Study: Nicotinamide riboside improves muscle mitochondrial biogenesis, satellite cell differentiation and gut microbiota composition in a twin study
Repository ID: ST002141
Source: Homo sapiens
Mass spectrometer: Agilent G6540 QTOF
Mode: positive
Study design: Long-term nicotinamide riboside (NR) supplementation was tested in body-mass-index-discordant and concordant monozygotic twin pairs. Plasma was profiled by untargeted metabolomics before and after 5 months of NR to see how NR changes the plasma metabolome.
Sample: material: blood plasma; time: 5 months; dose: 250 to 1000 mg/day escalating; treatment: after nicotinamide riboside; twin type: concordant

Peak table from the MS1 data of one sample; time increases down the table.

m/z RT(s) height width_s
123.055 375 4.5e2 10
203.062 375 4.2e2 12
166.053 376 2.2e3 3
182.962 376 8.2e2 6
377.323 376 7.2e2 6
658.504 376 5.1e2 4
571.463 376 4.7e2 9
181.132 376 3.9e2 10
381.340 376 3.8e2 10
435.322 377 7.3e2 8
436.344 377 7.3e2 4
331.093 378 1.3e3 4
337.110 378 1.3e3 2
809.522 378 9.0e2 4
314.084 378 6.3e2 2
143.118 378 5.8e2 16
196.144 378 5.8e2 6
102.055 378 5.6e2 2
679.509 378 3.7e2 9
159.149 379 2.4e3 3
478.038 379 2.2e3 4
477.161 379 1.9e3 4
152.032 379 1.9e3 3
492.126 379 1.7e3 2
488.132 379 1.3e3 2
369.047 379 1.2e3 4
346.058 379 1.2e3 3
151.048 379 1.1e3 3
510.113 379 1.1e3 2
514.106 379 1.1e3 3
499.143 379 1.0e3 2
129.066 379 8.1e2 7
540.233 379 7.1e2 3
416.146 379 6.3e2 5
643.273 379 6.2e2 4
432.119 379 5.7e2 2
546.025 379 5.3e2 3
453.397 379 4.7e2 7
371.047 379 4.3e2 3
142.098 379 3.9e2 3
358.368 379 3.7e2 11
347.065 379 1.8e3 4
184.145 379 1.8e3 7
359.091 379 1.2e3 4
537.097 379 4.3e2 3
391.340 379 3.8e2 8
309.985 381 7.4e2 7
208.134 382 5.1e2 7
114.065 382 4.1e2 16
190.119 382 2.1e3 2
336.318 382 5.2e2 6
144.101 382 3.7e2 6
104.070 383 1.4e3 9
162.076 383 5.2e2 10
538.539 383 4.7e2 15
210.160 384 4.8e2 11
736.992 384 1.1e3 2
212.146 384 6.7e2 9
493.085 384 6.1e2 4
628.498 384 5.7e2 18
367.004 384 4.7e2 19
141.066 384 4.5e2 10
150.112 384 3.9e2 8
478.062 385 1.9e3 3
708.504 385 5.8e2 26
227.170 385 5.4e2 5
1061.016 385 2.1e3 9
824.071 385 1.6e3 3
311.314 385 5.4e2 51
146.080 385 5.4e2 13
303.027 385 5.1e2 9
145.076 385 4.6e2 23
1233.009 385 4.4e2 5
1428.002 385 4.2e2 10
497.425 385 4.2e2 9
557.441 385 4.2e2 5
1406.020 386 1.5e3 7
344.014 386 9.0e2 9
1386.045 386 8.2e2 7
114.056 386 7.6e2 12
331.053 386 7.0e2 7
1080.987 386 4.8e2 12
195.149 386 4.2e2 7
696.032 386 4.2e2 4
1433.969 386 3.9e2 6
1436.956 387 1.6e3 6
150.076 387 1.5e3 3
1435.959 387 1.0e3 6
1382.029 387 8.9e2 6
713.006 387 7.9e2 4
1058.007 387 7.0e2 9
1404.016 387 6.0e2 7
1381.031 387 5.8e2 5
1075.979 387 5.5e2 6
876.013 387 5.2e2 6
279.157 387 4.8e2 9
1421.985 387 4.6e2 7
1065.485 387 4.2e2 2
211.143 387 4.1e2 9
1383.034 387 1.8e3 6
147.112 387 1.7e3 7
690.023 387 1.2e3 9
1405.016 387 1.0e3 7
1035.026 387 6.3e2 6
285.298 387 5.4e2 7
1221.012 387 5.2e2 6
235.091 387 5.0e2 7
1403.012 387 4.0e2 9
1232.016 387 4.0e2 4
196.145 387 3.9e2 8
1060.010 388 2.4e3 9
1036.029 388 1.8e3 6
487.946 388 1.3e3 13
132.066 388 1.2e3 6
1091.946 388 9.9e2 6
716.010 388 8.4e2 15
394.165 388 8.3e2 9
1434.957 388 5.5e2 6
1090.945 388 4.8e2 6
789.994 388 4.3e2 9
513.417 388 3.9e2 9
675.678 388 3.7e2 14
714.001 389 2.3e3 14
1059.008 389 1.3e3 8
302.020 389 9.5e2 7
1439.964 389 8.1e2 6
199.129 389 7.4e2 10
469.394 389 4.9e2 12
1064.991 389 4.5e2 4
746.944 389 3.7e2 12
311.126 389 7.4e2 2
114.065 389 6.3e2 4
201.087 389 6.1e2 3
1408.015 389 5.2e2 4
703.509 389 4.9e2 4
273.040 389 4.9e2 3
1222.026 389 4.4e2 4
1057.007 389 4.2e2 8
689.015 389 3.8e2 6
713.001 390 8.2e2 10
226.181 390 7.1e2 12
364.339 390 6.5e2 7
251.185 390 5.7e2 7
203.062 390 4.4e2 4
1074.973 390 4.2e2 6
180.086 390 4.0e2 5
1132.942 390 3.7e2 4
222.112 390 8.6e2 27
787.951 390 7.9e2 7
232.013 390 7.8e2 4
483.409 390 7.7e2 26
712.003 390 5.7e2 12
488.948 390 5.3e2 10
730.978 390 4.7e2 10
1113.933 390 4.3e2 7
703.520 390 4.2e2 6
735.985 391 9.5e2 10
229.199 391 5.3e2 24
516.102 391 4.9e2 6
468.091 391 4.5e2 16
786.955 392 7.6e2 8
435.319 392 6.5e2 12
1084.000 392 4.2e2 13
167.151 392 4.1e2 7
138.055 392 3.9e2 5
889.097 392 8.2e2 4
497.422 392 4.5e2 13
521.105 393 2.1e3 3
867.115 393 1.6e3 3
544.095 393 1.6e3 3
115.086 393 1.0e3 3
225.132 393 6.8e2 15
239.148 393 5.7e2 23
158.092 393 4.4e2 3
113.071 393 1.7e3 3
116.071 393 1.3e3 3
219.098 393 1.1e3 4
543.084 393 1.0e3 3
70.065 393 9.6e2 3
158.155 393 7.4e2 7
257.223 393 5.0e2 5
125.071 393 4.5e2 11
644.494 393 3.8e2 29
364.341 394 7.7e2 23
428.336 394 6.7e2 30
164.092 395 1.5e3 2
390.980 395 1.0e3 7
381.985 395 6.3e2 26
141.066 395 5.2e2 6
196.060 395 1.3e3 2
370.001 395 1.0e3 7
537.534 395 8.1e2 72
737.992 395 4.4e2 7
709.511 395 4.3e2 5
382.990 395 4.1e2 19
210.159 395 4.1e2 6
367.991 396 2.1e3 15
157.061 396 1.5e3 14
384.347 396 9.7e2 39
389.972 396 7.0e2 6
237.233 396 7.0e2 26
409.370 396 4.9e2 10
453.393 396 4.2e2 18
809.929 396 4.1e2 7
148.080 396 6.7e2 3
223.218 396 4.6e2 12
322.285 396 4.4e2 4
336.320 396 4.2e2 3
317.058 396 3.7e2 4
483.405 397 4.8e2 4
162.113 398 7.4e2 15
223.988 398 6.6e2 6
229.196 398 5.3e2 5
213.196 398 4.7e2 6
137.070 398 3.9e2 10
385.347 398 3.9e2 10
111.055 398 4.5e2 7
1092.968 398 4.2e2 6
413.263 398 3.9e2 4
365.110 398 3.8e2 5
556.444 400 6.5e2 10
741.000 400 5.5e2 10
316.322 400 4.7e2 19
181.133 400 3.8e2 16
105.954 400 1.3e3 20
195.184 400 5.0e2 15
571.462 400 4.5e2 12
257.222 400 4.3e2 5
707.490 401 5.9e2 45
157.134 401 4.9e2 9
262.253 401 4.3e2 10
227.176 401 9.6e2 21
123.055 401 6.0e2 12
152.117 401 5.9e2 15
150.112 401 4.1e2 11
1070.992 401 4.1e2 4
400.978 401 3.8e2 18
746.961 402 7.7e2 13
483.408 402 7.3e2 24
565.567 402 6.4e2 4
726.980 402 6.3e2 7
266.223 402 5.7e2 10
541.450 402 3.8e2 4
90.935 403 6.8e2 8
390.981 403 6.6e2 7
424.979 403 6.2e2 7
114.055 403 5.0e2 10
395.997 403 4.2e2 14
130.159 403 2.1e3 52
724.980 403 1.1e3 8
222.114 403 1.0e3 7
398.976 403 8.3e2 12
136.112 403 7.3e2 8
421.996 403 6.3e2 9
377.326 403 5.7e2 17
768.946 403 5.1e2 12
469.393 403 4.5e2 8
420.957 403 4.4e2 10
340.352 403 4.3e2 20
563.090 404 6.9e2 4
243.287 404 5.7e2 10
189.088 404 5.0e2 6
364.338 404 5.8e2 5
423.999 404 5.7e2 11
391.341 404 4.3e2 4
289.292 404 4.1e2 8
748.960 404 3.9e2 10
399.989 404 3.9e2 4
111.056 405 4.7e2 9
169.060 405 4.6e2 13
679.510 405 4.2e2 4
156.114 405 3.9e2 12
745.952 405 3.8e2 2
244.191 406 1.0e3 21
725.981 406 6.1e2 4
226.180 406 5.6e2 6
312.324 406 4.8e2 4
487.950 406 3.9e2 10
384.401 406 5.1e2 7
363.310 406 4.5e2 9
747.960 406 4.0e2 15
419.997 407 1.3e3 16
210.161 407 5.8e2 6
257.221 407 5.0e2 5
242.222 407 4.4e2 9
708.507 407 5.2e2 25
437.345 407 4.1e2 10
189.086 407 4.0e2 5
185.055 408 1.6e3 3
424.974 408 4.4e2 4
421.000 410 6.9e2 17
284.295 411 1.3e3 52
205.083 411 8.0e2 7
225.131 411 6.8e2 5
219.098 411 7.3e2 2
422.001 411 4.6e2 8
333.299 411 4.2e2 9
424.982 411 3.9e2 5
498.935 411 3.8e2 7
378.323 411 3.8e2 16
125.986 412 5.2e2 12
476.948 412 4.8e2 4
227.175 412 9.5e2 14
158.963 412 4.4e2 4
497.422 413 4.2e2 8
490.951 414 7.0e2 5
470.970 414 4.9e2 7
308.298 414 4.7e2 4
413.264 414 4.0e2 9
490.945 414 5.8e2 4
485.993 414 5.6e2 7
112.039 414 5.4e2 5
139.050 414 5.3e2 27
469.967 414 4.8e2 5
408.368 415 1.1e3 14
421.994 415 4.9e2 6
468.966 415 7.1e2 6
223.989 415 5.3e2 9
322.286 415 4.4e2 8
226.182 416 5.4e2 7
195.146 416 4.0e2 6
226.159 417 5.8e2 21
167.013 417 5.6e2 26
600.463 417 5.2e2 6
157.170 417 6.8e2 9
89.059 417 4.8e2 8
203.063 418 5.3e2 20
184.143 418 5.2e2 10
155.081 418 4.9e2 8
114.055 418 4.4e2 20
644.490 418 4.1e2 7
200.040 418 1.5e3 5
502.086 418 1.2e3 5
373.068 418 8.3e2 4
199.129 418 8.2e2 13
524.069 418 5.8e2 5
556.020 418 4.7e2 5
437.346 418 4.6e2 6
235.132 418 4.3e2 9
256.002 419 7.7e2 4
130.086 419 7.3e2 5
195.185 419 6.4e2 15
534.039 419 6.3e2 6
387.048 419 6.3e2 3
689.108 419 5.1e2 3
409.369 419 3.7e2 7
557.440 419 3.7e2 6
181.170 420 5.0e2 5
501.077 420 4.1e2 4
237.234 421 5.0e2 7
340.352 422 4.4e2 10
239.147 422 4.2e2 7
181.133 422 3.7e2 5
111.055 422 6.0e2 8
234.221 422 4.9e2 7
322.285 423 4.6e2 15
312.363 423 4.5e2 17
114.065 424 3.9e2 20
239.149 425 6.2e2 10
570.461 425 5.7e2 6
308.297 425 5.3e2 5
157.133 425 4.6e2 21
226.182 425 4.3e2 5
571.460 425 4.1e2 42
199.133 426 6.5e2 8
212.173 426 4.0e2 6
276.196 427 9.7e2 7
184.986 427 9.2e2 15
422.344 427 3.9e2 4
584.474 427 3.8e2 10
116.071 428 9.2e2 3
157.170 428 7.0e2 6
112.039 428 6.4e2 7
162.117 428 4.6e2 4
197.101 429 2.2e3 4
349.230 429 8.9e2 2
130.098 429 8.0e2 4
308.297 429 5.9e2 5
521.128 429 4.8e2 3
141.100 429 3.8e2 8
336.315 429 5.7e2 11
158.092 429 5.3e2 2
103.050 429 4.4e2 7
538.541 429 3.8e2 10
364.341 430 6.9e2 26
336.320 430 6.6e2 29
210.158 431 4.6e2 7
90.935 431 4.4e2 7
394.164 431 9.2e2 10
483.407 431 7.3e2 6
186.981 431 4.7e2 7
144.102 431 4.5e2 5
133.076 431 4.4e2 9
367.989 432 4.7e2 11
312.362 432 4.2e2 7
675.676 432 4.1e2 21
211.087 432 4.0e2 5
174.955 433 4.6e2 9
358.367 433 3.9e2 16
123.055 433 4.1e2 5
